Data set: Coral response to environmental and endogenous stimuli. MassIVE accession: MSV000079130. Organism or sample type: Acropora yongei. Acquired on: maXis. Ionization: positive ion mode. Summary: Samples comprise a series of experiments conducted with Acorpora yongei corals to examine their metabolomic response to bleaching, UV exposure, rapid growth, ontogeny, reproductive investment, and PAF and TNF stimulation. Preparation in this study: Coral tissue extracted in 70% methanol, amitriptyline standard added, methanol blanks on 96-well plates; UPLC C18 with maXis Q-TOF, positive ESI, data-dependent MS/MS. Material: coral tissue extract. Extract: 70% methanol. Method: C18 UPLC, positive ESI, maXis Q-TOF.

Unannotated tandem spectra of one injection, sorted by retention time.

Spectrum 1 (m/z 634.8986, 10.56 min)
226.9523 999
158.9665 255
294.9367 129
375.9355 92
632.4552 70
295.9417 69
393.3067 66
446.9029 65
586.5127 64
632.2176 59

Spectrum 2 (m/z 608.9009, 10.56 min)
200.9521 999
226.9524 304
336.9294 248
283.2603 223
272.9195 176
162.9444 145
132.9839 132
191.1066 130
268.9364 128
289.1861 128

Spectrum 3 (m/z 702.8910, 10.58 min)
226.9503 999
362.9248 250
294.9382 208
158.9641 107
300.8705 98
524.8234 94
226.9821 88
476.4175 83
200.9515 80
207.1344 79

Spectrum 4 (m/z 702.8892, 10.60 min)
226.9504 999
362.9259 356
294.9376 204
430.9165 137
158.9656 110
135.0008 81
228.9514 81
470.9424 81
353.9078 80
118.1198 76

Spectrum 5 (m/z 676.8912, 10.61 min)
200.9510 999
336.9253 432
226.9518 315
158.9640 300
294.9359 232
268.9436 183
404.7604 146
378.9211 136
642.9007 132
542.3837 130

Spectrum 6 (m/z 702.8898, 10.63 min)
226.9507 999
294.9395 192
362.9256 176
158.9622 127
430.9138 84
685.5001 78
587.5284 77
216.9237 74
226.7972 68
200.9552 67

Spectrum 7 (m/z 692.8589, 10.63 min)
226.9481 999
200.9501 585
268.9405 332
336.9274 310
353.9247 262
265.9672 256
218.9200 231
158.9646 215
216.9212 209
355.9568 202

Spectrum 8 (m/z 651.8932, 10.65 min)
226.9528 999
158.9612 414
200.9450 318
243.9410 243
174.9525 226
650.3923 212
599.9033 209
305.2684 205
454.2561 202
268.9582 198

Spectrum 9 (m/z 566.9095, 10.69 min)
158.9635 999
226.9510 954
294.9378 130
90.9788 99
253.1802 88
371.1635 85
319.2205 78
321.1327 78
362.8522 77
459.7725 77

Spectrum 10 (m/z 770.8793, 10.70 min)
226.9500 999
362.9260 317
430.9128 285
294.9387 229
227.9533 210
158.9641 175
431.9197 130
363.9220 102
430.8326 99
403.2809 96

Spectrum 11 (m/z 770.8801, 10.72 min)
226.9517 999
362.9298 456
430.9156 418
294.9446 275
158.9608 200
498.8967 135
242.9292 120
515.8918 120
216.9138 118
341.1479 118

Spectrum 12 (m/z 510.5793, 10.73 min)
508.5411 999
508.3357 651
124.1148 608
270.3179 565
379.8187 538
197.0837 530
239.9605 512
137.0535 504
254.2813 504
181.0488 461

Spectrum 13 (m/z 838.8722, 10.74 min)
430.9159 999
226.9512 883
362.9282 792
294.9411 713
566.8889 405
432.9190 308
158.9611 277
237.1482 225
583.8834 222
106.9513 201

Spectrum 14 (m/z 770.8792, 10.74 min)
226.9525 999
362.9280 526
294.9445 519
430.9150 309
227.9609 168
499.2853 128
368.8937 126
704.7417 122
430.9606 116
568.8857 116

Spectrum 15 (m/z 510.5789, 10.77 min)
508.5406 999
282.3129 420
158.9591 184
288.1255 131
508.6182 131
249.1398 129
240.2615 120
286.2975 120
226.9459 114
284.2975 114

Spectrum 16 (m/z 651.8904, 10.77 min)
226.9515 999
200.9513 269
294.9426 257
243.9438 252
135.0009 245
158.9650 221
353.2008 140
271.0008 138
107.9654 131
578.5444 126

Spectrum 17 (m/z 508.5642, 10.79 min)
158.9637 999
226.9530 956
371.1626 795
381.8084 752
211.0853 677
277.1879 634
489.3547 623
258.2814 612
285.3012 570
286.3038 570

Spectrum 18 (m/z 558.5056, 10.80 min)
216.9211 999
158.9611 684
226.9527 583
184.8890 298
217.0338 280
357.1533 258
198.9587 250
156.9878 237
556.3907 232
539.3284 219

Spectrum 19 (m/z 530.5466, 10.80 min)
158.9604 999
200.9497 868
243.9460 868
463.2729 700
457.4486 672
129.9864 654
259.9501 644
311.9264 588
226.9535 541
315.1649 541

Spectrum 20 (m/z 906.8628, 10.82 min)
226.9515 999
362.9225 854
430.9101 648
498.8983 606
294.9448 386
158.9681 241
566.8708 224
441.0750 220
200.9543 214
401.9409 200

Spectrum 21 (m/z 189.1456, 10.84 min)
149.1193 999
134.0953 899
148.1088 187
135.0974 185
174.1220 155
173.1079 140
175.1346 136
104.1090 118
118.9672 118
131.0712 116

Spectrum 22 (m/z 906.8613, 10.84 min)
430.9141 999
362.9217 812
226.9493 560
498.9000 410
566.8925 365
158.9627 350
634.8793 299
499.9062 192
200.9431 178
268.9279 178

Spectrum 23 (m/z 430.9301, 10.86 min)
158.9631 999
226.9494 278
160.9667 196
311.2912 177
429.2849 164
159.9871 151
285.0632 137
159.9658 124
192.0941 124
90.9821 111

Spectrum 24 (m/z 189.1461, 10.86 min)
134.0952 999
149.1205 974
135.0997 308
174.1309 292
189.1450 252
91.0638 227
118.0637 221
122.0894 177
156.0619 174
132.0802 171

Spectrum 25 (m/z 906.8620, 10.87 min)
430.9108 999
362.9270 820
226.9508 776
158.9617 398
294.9337 385
498.9011 348
227.9556 240
420.8980 219
390.8725 199
548.8225 199

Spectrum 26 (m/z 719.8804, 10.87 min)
226.9522 999
243.9403 291
310.9332 238
158.9676 204
378.9163 202
362.9279 151
519.8477 151
353.0514 147
242.9357 144
336.9346 144

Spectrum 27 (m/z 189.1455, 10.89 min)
134.0952 999
149.1204 464
148.1103 336
159.0942 279
121.0902 271
160.1093 264
150.1238 163
175.1156 148
120.0768 146
115.0517 143

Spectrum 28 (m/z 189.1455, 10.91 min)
134.0956 999
149.1187 530
135.1024 261
148.1131 217
150.1243 204
119.0737 143
160.1131 143
136.1041 137
147.1145 137
173.1059 135

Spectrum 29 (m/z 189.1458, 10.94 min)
134.0954 999
149.1185 694
119.0711 182
145.0789 139
106.0591 121
135.0946 116
107.0843 114
148.1075 109
174.1259 109
160.1051 105

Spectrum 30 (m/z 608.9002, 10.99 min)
336.9247 999
200.9535 493
226.9499 407
404.9150 290
268.9413 236
447.9066 163
266.9672 155
514.8874 145
158.9645 140
393.2888 140
